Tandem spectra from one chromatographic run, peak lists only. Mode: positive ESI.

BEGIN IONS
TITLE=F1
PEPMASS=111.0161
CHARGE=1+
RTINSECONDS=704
53.039 4
55.018 9
55.055 20
67.054 5
69.034 6
69.070 9
78.999 6
81.069 3
83.049 9
83.085 4
88.002 100
91.052 8
93.066 20
97.005 43
END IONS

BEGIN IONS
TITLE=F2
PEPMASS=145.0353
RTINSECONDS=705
62.929 15
78.997 6
84.958 3
86.095 7
97.003 9
103.950 4
105.065 4
117.066 4
121.963 42
122.017 100
145.035 16
END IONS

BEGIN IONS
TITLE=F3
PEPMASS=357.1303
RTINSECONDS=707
86.095 7
90.974 89
124.998 4
184.073 12
192.039 8
220.935 65
231.063 24
259.058 5
273.073 5
274.081 100
288.922 12
357.131 41
END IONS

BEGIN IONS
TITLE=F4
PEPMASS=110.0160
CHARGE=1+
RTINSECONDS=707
67.054 6
68.058 13
77.999 22
82.065 9
82.073 6
87.002 100
96.006 10
END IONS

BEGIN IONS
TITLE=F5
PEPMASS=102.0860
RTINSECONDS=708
56.050 2
56.965 26
57.070 1
58.065 21
60.045 3
70.013 4
72.081 1
74.060 5
74.097 4
79.018 15
84.080 1
85.027 1
87.066 11
88.021 8
102.086 100
END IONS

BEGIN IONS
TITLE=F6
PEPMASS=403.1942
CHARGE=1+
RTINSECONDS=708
56.965 1
59.049 1
70.065 1
81.069 1
84.080 1
86.095 4
124.998 2
125.055 1
184.073 7
253.141 1
279.120 1
299.147 1
311.183 4
342.182 1
343.194 1
357.188 11
371.183 1
403.194 100
END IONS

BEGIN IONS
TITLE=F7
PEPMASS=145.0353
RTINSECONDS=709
62.929 13
78.997 5
84.958 6
86.095 8
97.003 6
105.065 5
117.067 5
121.964 44
122.017 100
130.077 5
135.106 3
140.030 3
145.035 13
END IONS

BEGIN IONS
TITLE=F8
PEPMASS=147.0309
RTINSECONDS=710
64.927 4
91.052 10
97.003 4
105.065 9
119.083 11
123.963 15
124.013 100
142.025 7
147.031 16
END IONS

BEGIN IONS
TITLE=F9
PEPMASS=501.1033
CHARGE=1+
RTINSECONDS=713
72.081 3
81.033 4
86.095 21
92.047 5
118.062 6
120.042 100
120.964 16
124.998 8
184.073 46
202.047 90
224.068 21
226.086 5
266.079 8
286.069 11
384.045 7
385.116 5
403.126 70
501.103 6
END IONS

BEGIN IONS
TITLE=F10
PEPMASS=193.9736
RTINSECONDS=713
58.065 25
107.044 8
135.043 100
END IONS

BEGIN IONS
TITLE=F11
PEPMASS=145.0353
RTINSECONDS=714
62.929 12
78.997 6
84.958 5
86.095 7
93.033 3
97.003 5
103.950 3
104.003 4
105.065 5
117.067 6
121.964 46
122.017 100
130.077 3
145.035 11
END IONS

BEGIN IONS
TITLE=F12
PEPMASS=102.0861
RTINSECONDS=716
56.050 1
56.965 25
57.070 1
58.065 19
60.045 2
60.081 1
70.013 3
74.060 4
74.097 3
79.018 14
84.080 1
85.027 1
87.066 10
88.021 6
102.086 100
END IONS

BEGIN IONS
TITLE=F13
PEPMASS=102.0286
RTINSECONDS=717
56.050 4
56.965 100
57.070 5
58.065 80
60.045 11
60.081 4
70.013 15
74.060 21
74.097 16
79.018 57
84.080 5
85.027 5
87.066 38
88.021 22
END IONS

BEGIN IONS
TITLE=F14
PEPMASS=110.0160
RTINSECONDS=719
67.054 4
68.058 3
77.999 10
82.065 8
82.073 4
87.002 100
96.006 11
END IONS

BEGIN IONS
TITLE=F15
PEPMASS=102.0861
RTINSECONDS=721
56.050 1
56.965 23
57.070 1
58.065 21
60.045 2
70.013 4
74.060 5
74.097 4
79.018 11
84.079 2
85.027 1
87.066 11
88.021 7
102.086 100
END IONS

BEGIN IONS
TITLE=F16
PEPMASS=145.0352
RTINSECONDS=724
60.987 4
62.929 15
78.997 4
86.095 11
97.003 6
99.040 4
103.950 3
104.003 3
117.066 5
121.964 43
122.017 100
128.105 4
135.096 4
145.035 12
END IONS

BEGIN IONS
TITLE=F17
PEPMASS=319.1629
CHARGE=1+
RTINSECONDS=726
62.060 1
69.070 1
81.033 1
81.069 1
91.051 1
95.082 1
120.985 2
123.050 4
124.035 1
128.080 1
151.048 8
152.032 10
169.058 16
184.073 1
274.141 1
301.152 1
302.136 13
319.163 100
END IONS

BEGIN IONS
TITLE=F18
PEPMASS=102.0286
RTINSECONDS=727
56.050 7
56.965 100
57.070 5
58.065 88
59.073 5
60.045 10
60.958 4
70.013 17
74.060 22
74.097 19
79.018 59
84.080 10
85.027 4
87.066 50
88.021 25
97.003 3
END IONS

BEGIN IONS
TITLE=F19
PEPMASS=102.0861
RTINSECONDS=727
56.050 1
56.965 23
57.070 1
58.065 21
60.045 2
70.013 4
74.060 5
74.097 4
79.018 12
84.080 1
85.027 1
87.066 11
88.021 6
102.086 100
END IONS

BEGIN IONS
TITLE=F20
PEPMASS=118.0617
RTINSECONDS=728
53.039 10
58.065 86
59.073 100
62.074 5
72.081 10
74.097 3
91.052 11
95.046 6
100.108 14
118.062 67
END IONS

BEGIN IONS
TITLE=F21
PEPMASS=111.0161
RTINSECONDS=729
55.018 14
55.055 27
67.054 4
69.034 8
69.070 14
81.069 5
83.049 12
83.060 4
83.085 4
88.002 100
91.052 11
93.066 30
94.025 3
95.046 4
97.005 53
106.010 4
111.016 5
END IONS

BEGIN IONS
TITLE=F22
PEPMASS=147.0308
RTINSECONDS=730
64.927 4
91.052 7
105.065 9
119.083 7
122.017 3
123.963 11
124.013 100
132.044 8
142.026 7
147.031 18
END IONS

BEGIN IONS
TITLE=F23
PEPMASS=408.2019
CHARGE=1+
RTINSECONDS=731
55.055 5
67.054 7
83.049 41
85.064 9
86.095 5
95.046 46
106.024 34
109.097 5
113.056 52
124.038 100
178.086 5
184.073 10
236.092 36
372.214 5
END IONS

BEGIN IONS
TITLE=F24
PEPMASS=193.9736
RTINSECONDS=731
58.065 24
107.044 8
135.043 100
END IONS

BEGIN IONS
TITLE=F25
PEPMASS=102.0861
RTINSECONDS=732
56.050 1
56.965 23
57.070 1
58.065 22
59.073 1
60.045 3
70.013 4
72.045 1
72.081 1
74.060 5
74.097 4
79.018 15
84.080 1
85.027 1
87.066 11
88.021 6
97.003 1
102.086 100
END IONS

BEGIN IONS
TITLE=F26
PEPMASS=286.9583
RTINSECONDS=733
63.000 85
64.997 48
98.980 100
124.998 50
160.976 43
162.973 22
186.992 5
222.969 19
224.966 40
286.958 23
END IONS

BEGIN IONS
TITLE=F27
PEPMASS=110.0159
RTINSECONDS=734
67.054 5
77.999 14
82.036 3
82.064 10
87.002 100
96.006 12
110.016 5
END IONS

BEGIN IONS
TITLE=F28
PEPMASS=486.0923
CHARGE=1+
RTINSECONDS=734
57.034 6
59.049 7
86.095 16
87.042 8
105.029 72
118.062 8
120.964 23
124.998 7
130.064 8
184.073 36
187.037 75
202.086 6
224.068 48
226.086 14
271.058 7
369.035 11
388.116 100
486.091 8
END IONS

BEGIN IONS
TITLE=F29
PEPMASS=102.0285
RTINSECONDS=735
56.050 7
56.965 100
57.070 3
58.065 92
59.073 3
60.045 6
60.081 6
70.013 16
72.081 4
74.060 22
74.097 18
79.018 62
84.080 6
85.027 5
87.066 48
88.021 31
END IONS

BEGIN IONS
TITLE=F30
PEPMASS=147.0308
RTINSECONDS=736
64.927 4
91.052 8
105.065 10
119.083 9
123.963 14
124.013 100
142.026 9
147.031 19
END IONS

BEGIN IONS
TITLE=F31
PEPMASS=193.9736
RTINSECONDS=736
58.065 26
107.044 8
135.043 100
END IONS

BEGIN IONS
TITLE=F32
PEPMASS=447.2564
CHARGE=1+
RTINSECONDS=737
67.016 1
86.095 2
90.974 1
97.022 2
125.056 1
155.068 1
183.099 1
184.073 3
213.110 1
285.167 1
301.162 1
343.209 5
359.204 2
401.251 10
447.256 100
END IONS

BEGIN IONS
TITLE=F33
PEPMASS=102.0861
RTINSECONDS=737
56.050 1
56.965 21
57.070 1
58.065 21
59.073 1
60.045 2
60.081 1
70.013 4
72.045 1
72.081 1
74.060 4
74.097 4
79.018 13
84.080 1
85.027 1
87.066 11
88.021 7
102.086 100
END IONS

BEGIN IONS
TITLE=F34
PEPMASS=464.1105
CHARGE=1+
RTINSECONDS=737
53.039 3
81.033 4
86.095 6
97.024 5
105.029 100
109.024 4
118.062 17
127.037 4
130.064 5
184.073 9
198.091 5
226.086 15
END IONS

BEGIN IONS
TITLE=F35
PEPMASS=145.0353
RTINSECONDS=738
62.929 15
84.958 5
86.095 9
97.003 5
99.040 3
104.003 4
105.065 5
117.066 4
121.963 40
122.017 100
130.077 4
145.035 11
END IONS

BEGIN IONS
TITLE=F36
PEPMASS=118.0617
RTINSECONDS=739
53.039 7
58.065 78
59.073 100
62.073 6
72.081 11
91.052 4
95.046 6
100.108 14
118.062 46
END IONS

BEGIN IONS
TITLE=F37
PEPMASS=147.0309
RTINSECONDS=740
64.927 6
91.052 9
97.003 3
105.065 6
119.083 8
123.963 14
124.013 100
142.026 9
147.031 16
END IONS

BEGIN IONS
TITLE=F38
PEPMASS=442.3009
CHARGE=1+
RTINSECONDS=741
57.034 10
59.049 100
73.029 24
83.049 7
86.095 14
87.042 81
89.058 70
90.974 8
115.072 4
117.088 27
124.998 5
147.102 25
175.133 9
184.073 28
205.143 6
220.935 4
222.149 7
424.270 11
END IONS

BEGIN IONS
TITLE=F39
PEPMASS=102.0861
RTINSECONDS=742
56.050 1
56.965 23
57.070 1
58.065 21
59.073 1
60.045 2
60.081 1
70.013 4
72.081 1
74.060 4
74.097 4
79.018 16
84.080 1
87.066 10
88.021 4
102.086 100
END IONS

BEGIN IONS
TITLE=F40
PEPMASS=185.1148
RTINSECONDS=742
58.943 5
74.938 7
84.958 43
93.033 7
98.957 7
102.965 5
114.953 48
115.961 27
116.968 67
117.976 25
132.966 23
133.974 6
139.988 9
140.996 5
143.959 6
143.997 7
161.970 20
185.115 100
END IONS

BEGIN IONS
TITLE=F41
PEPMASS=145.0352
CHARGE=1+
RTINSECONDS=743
60.987 6
62.929 12
84.958 4
86.095 7
93.033 3
97.003 8
105.065 4
117.066 7
121.963 51
122.017 100
128.105 4
130.077 5
140.030 5
145.035 11
END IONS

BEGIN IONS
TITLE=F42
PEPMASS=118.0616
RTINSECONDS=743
53.039 9
58.065 86
59.073 100
62.074 6
72.081 10
74.097 4
91.052 3
95.046 6
100.108 12
118.062 38
END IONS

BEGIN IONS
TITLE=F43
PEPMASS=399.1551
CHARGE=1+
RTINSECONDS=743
64.978 10
86.095 7
92.047 4
118.062 16
120.042 100
138.055 6
160.076 5
184.073 13
194.935 4
198.091 5
226.086 9
262.923 6
END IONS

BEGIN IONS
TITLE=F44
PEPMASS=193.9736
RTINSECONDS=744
58.065 26
107.044 8
135.043 100
162.055 3
END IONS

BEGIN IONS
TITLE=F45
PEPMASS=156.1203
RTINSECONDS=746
59.031 24
61.011 15
72.937 8
73.047 33
75.026 15
77.042 45
79.021 12
85.075 5
90.945 4
91.055 100
93.033 19
100.053 10
105.068 4
113.960 6
114.070 21
114.961 5
133.103 23
156.120 7
END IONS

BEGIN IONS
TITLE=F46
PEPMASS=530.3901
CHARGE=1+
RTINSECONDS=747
57.034 3
59.049 28
86.095 4
87.042 8
89.058 100
103.070 3
117.088 3
129.089 4
147.102 39
184.073 8
205.143 9
END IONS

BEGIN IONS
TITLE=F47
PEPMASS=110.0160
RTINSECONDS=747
68.058 6
77.999 16
82.065 7
82.073 3
87.002 100
96.006 11
110.016 3
END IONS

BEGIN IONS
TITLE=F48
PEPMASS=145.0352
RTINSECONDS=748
62.929 14
78.997 5
84.958 3
86.095 6
97.003 10
103.950 4
105.065 3
115.051 4
117.066 4
121.963 48
122.017 100
140.030 5
145.035 15
END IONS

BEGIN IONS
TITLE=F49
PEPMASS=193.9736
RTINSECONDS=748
58.065 25
107.044 8
135.043 100
END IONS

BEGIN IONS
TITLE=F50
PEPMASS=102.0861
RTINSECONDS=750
56.050 1
56.965 21
57.070 1
58.065 21
60.045 2
60.081 1
70.013 4
72.081 1
74.060 4
74.097 4
79.018 12
84.080 1
85.027 1
87.066 9
88.021 5
102.086 100
END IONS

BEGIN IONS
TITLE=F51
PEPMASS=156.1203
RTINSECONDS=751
59.031 25
61.011 17
72.081 5
72.937 8
73.047 36
75.026 16
77.042 45
79.021 10
91.055 100
93.033 18
100.053 10
110.101 5
113.960 7
114.070 20
114.961 5
116.049 5
133.103 19
156.120 6
END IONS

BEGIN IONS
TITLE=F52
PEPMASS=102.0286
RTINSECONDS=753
56.050 6
56.965 100
57.070 4
58.065 95
60.045 9
70.013 21
72.045 5
72.081 5
74.060 22
74.097 20
79.018 62
84.080 6
85.027 4
87.066 56
88.021 24
END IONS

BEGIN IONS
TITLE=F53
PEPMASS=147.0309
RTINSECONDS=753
64.928 4
91.052 6
105.065 6
119.083 7
122.017 3
123.963 12
124.013 100
142.026 8
147.031 16
END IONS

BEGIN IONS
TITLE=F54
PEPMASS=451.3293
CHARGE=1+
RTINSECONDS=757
60.081 4
86.095 21
104.102 4
124.998 11
184.073 100
END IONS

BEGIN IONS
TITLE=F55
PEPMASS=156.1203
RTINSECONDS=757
59.031 25
61.011 15
72.081 6
72.937 7
73.047 38
75.026 15
77.042 42
79.021 12
85.075 5
91.055 100
93.033 20
100.053 10
113.960 6
114.070 21
114.961 5
114.964 5
133.103 20
156.120 6
END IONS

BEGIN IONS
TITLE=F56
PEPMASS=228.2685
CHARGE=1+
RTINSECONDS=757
57.070 11
71.086 10
85.100 1
116.140 22
228.269 100
END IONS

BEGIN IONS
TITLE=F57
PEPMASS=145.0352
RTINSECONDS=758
62.929 17
86.095 10
97.003 7
99.040 3
103.950 3
105.065 3
117.067 7
121.963 50
122.017 100
128.105 3
140.030 4
145.035 14
END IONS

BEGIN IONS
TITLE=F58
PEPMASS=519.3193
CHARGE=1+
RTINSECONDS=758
81.069 8
84.080 9
86.095 4
100.071 3
102.086 100
123.114 9
128.105 4
136.052 9
184.073 10
483.343 10
519.319 40
END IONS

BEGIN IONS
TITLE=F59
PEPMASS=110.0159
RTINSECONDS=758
67.054 4
68.058 5
77.999 19
82.065 11
87.002 100
96.006 13
110.016 4
END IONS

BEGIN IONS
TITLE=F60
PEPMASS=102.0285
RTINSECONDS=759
56.050 5
56.965 100
57.070 6
58.065 84
60.045 8
60.958 4
70.013 20
74.060 21
74.097 13
79.018 60
84.080 5
85.027 6
87.066 49
88.021 22
END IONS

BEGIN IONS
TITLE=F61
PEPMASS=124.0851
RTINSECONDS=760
51.034 1
55.923 1
59.928 2
59.944 1
65.077 1
68.050 2
68.999 1
80.050 6
82.073 1
83.060 8
96.041 12
96.077 1
97.035 1
97.882 1
107.056 2
112.035 11
124.085 100
END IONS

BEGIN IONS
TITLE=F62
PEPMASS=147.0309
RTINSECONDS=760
64.928 6
91.052 7
105.065 6
119.083 9
123.963 13
124.013 100
142.026 9
147.031 21
END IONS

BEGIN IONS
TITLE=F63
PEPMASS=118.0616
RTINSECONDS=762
53.039 10
58.065 85
59.073 100
72.081 10
91.052 3
95.046 6
100.108 17
118.062 37
END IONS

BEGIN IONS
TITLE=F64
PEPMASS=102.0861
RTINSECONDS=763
56.050 1
56.965 23
57.070 1
58.065 21
59.073 1
60.045 2
70.013 2
72.081 1
74.060 5
74.097 5
79.018 14
84.080 1
85.027 1
87.066 14
88.021 5
102.086 100
END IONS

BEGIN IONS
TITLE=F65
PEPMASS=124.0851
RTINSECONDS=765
58.984 1
59.928 1
59.943 1
59.944 2
68.050 1
75.996 1
79.065 1
80.049 5
82.073 1
83.060 9
84.026 1
96.041 15
107.056 1
112.035 8
117.877 1
124.085 100
END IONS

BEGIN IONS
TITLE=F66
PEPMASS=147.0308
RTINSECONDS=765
64.927 6
91.052 9
97.003 3
105.065 6
119.083 7
122.017 3
123.963 14
124.013 100
142.026 9
147.031 15
END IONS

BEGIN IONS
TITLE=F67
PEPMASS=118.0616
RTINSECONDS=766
53.039 10
58.065 81
59.073 100
72.081 10
91.052 3
95.046 7
100.108 14
118.062 38
END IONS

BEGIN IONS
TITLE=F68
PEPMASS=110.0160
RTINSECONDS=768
67.054 5
68.058 6
77.999 21
82.064 8
82.073 3
87.002 100
96.006 8
110.016 5
END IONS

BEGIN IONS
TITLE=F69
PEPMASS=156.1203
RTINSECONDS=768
59.031 26
61.011 17
72.081 4
72.937 6
73.047 37
75.026 16
77.042 46
79.021 11
85.075 4
91.055 100
93.033 18
100.053 11
113.960 5
114.070 20
114.961 4
116.049 4
133.103 23
156.120 5
END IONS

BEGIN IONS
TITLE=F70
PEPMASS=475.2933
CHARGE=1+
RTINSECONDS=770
58.065 100
70.065 8
81.069 13
84.080 11
86.095 24
95.082 6
100.071 34
123.114 14
124.110 25
124.998 10
136.052 16
140.143 17
182.154 10
184.073 63
409.306 16
412.293 7
439.316 63
475.292 60
END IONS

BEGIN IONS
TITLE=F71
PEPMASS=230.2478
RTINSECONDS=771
57.070 10
58.065 2
62.060 7
71.086 5
82.065 1
85.100 2
100.071 16
107.056 1
114.088 1
124.085 4
130.122 1
148.087 2
149.082 1
184.112 1
212.107 4
212.237 5
213.160 1
230.248 100
END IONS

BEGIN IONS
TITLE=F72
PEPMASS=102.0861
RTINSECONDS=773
56.050 2
56.965 23
57.070 1
58.065 22
60.045 2
70.013 4
72.081 1
74.060 5
74.097 4
79.018 14
84.080 1
85.027 1
87.066 13
88.021 5
102.086 100
END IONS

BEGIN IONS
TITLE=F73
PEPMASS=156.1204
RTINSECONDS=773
59.031 28
61.011 18
72.081 5
72.937 6
73.047 39
75.026 17
77.042 45
79.021 11
85.075 4
91.055 100
93.033 15
100.053 11
105.068 4
113.960 5
114.070 19
116.049 4
133.103 22
156.120 6
END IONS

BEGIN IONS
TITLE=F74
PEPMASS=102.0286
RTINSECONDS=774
56.050 5
56.965 97
57.070 5
58.065 100
59.073 8
60.045 8
60.081 4
70.013 20
72.045 5
74.060 18
74.097 20
79.018 61
84.079 5
85.027 4
87.066 56
88.021 27
END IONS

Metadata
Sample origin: Caenorhabditis elegans
Acquired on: Q Exactive HF
Method: positive ion mode
Genotype: cest-33 mutant
Material: worm body (endo-metabolome)
Study: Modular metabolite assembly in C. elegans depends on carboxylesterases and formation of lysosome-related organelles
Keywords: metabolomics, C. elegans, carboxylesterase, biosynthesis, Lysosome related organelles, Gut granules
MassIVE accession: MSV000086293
